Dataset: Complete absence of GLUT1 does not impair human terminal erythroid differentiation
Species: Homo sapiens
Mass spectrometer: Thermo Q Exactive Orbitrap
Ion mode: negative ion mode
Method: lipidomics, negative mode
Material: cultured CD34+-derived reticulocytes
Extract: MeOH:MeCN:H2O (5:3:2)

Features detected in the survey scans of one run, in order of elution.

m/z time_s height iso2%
270.252 55 1.2e4 -
235.145 55 1.2e4 -
244.120 55 1.2e4 -
214.144 55 1.1e4 -
224.129 55 9.6e3 -
246.101 55 1.4e4 -
151.087 56 6.2e4 -
267.160 56 1.4e4 -
817.155 56 1.1e4 -
177.102 56 2.8e4 -
232.109 56 1.9e4 -
229.181 56 1.9e4 -
173.071 56 1.6e4 -
289.144 56 1.4e4 -
301.167 56 1.1e4 -
339.181 57 1.5e5 -
249.113 57 4.1e4 -
180.113 57 1.9e4 -
299.026 57 1.4e4 -
215.165 57 1.1e4 -
375.158 58 3.3e4 -
180.855 58 5.4e4 -
184.858 58 3.8e4 -
340.185 58 3.4e4 -
229.144 58 1.4e4 -
217.087 59 1.5e5 -
249.186 59 9.6e4 -
223.109 59 1.9e4 -
745.140 59 1.8e4 -
478.198 59 1.8e4 -
1117.211 59 1.7e4 -
193.159 59 6.8e4 -
132.899 59 4.4e4 -
155.107 59 2.2e4 -
170.093 59 1.4e4 -
150.001 59 1.4e4 -
278.151 59 1.3e4 -
177.091 60 4.2e4 -
137.891 60 3.9e4 -
181.856 60 3.9e4 -
214.846 60 3.5e4 -
150.888 60 3.4e4 -
662.102 60 3.4e4 -
473.155 60 3.2e4 -
257.151 60 2.4e4 -
147.067 60 2.3e4 -
131.060 60 2.3e4 -
409.116 60 1.8e4 -
192.115 60 1.6e5 -
356.172 60 1.2e5 -
185.554 60 1.2e5 -
135.894 60 1.2e5 -
278.184 60 9.3e4 -
179.859 60 9.2e4 -
457.182 60 9.1e4 -
378.153 60 8.5e4 -
587.359 60 7.2e4 -
197.154 60 6.9e4 -
241.144 60 6.5e4 -
206.850 60 6.1e4 -
218.094 60 6.0e4 -
179.856 60 4.6e4 -
967.196 60 3.8e4 -
367.108 60 3.7e4 -
410.114 60 3.7e4 -
205.122 60 3.6e4 -
158.081 60 2.8e4 -
175.087 60 2.6e4 -
145.086 60 2.5e4 -
315.158 60 2.3e4 -
184.051 60 2.2e4 -
225.160 60 1.7e4 -
371.066 60 1.7e4 -
270.252 60 1.6e4 -
198.124 60 1.4e4 -
174.860 60 1.6e5 -
212.849 60 1.0e5 -
291.160 60 7.7e4 -
293.701 60 5.0e4 -
208.848 60 4.8e4 -
361.164 60 3.7e4 -
451.165 60 2.6e4 -
412.075 60 2.5e4 -
471.055 60 2.4e4 -
249.136 60 1.8e4 -
238.156 60 1.7e4 -
172.829 60 1.7e4 -
286.166 60 1.6e4 -
239.201 60 1.3e4 -
540.054 61 3.0e4 -
235.134 61 2.7e4 -
202.029 61 2.7e4 -
264.135 61 1.9e4 -
209.060 61 1.8e4 -
240.090 61 1.7e4 -
240.871 61 1.7e4 -
182.861 61 1.0e5 -
207.113 61 5.0e4 -
239.095 61 3.2e4 -
159.938 61 2.1e4 -
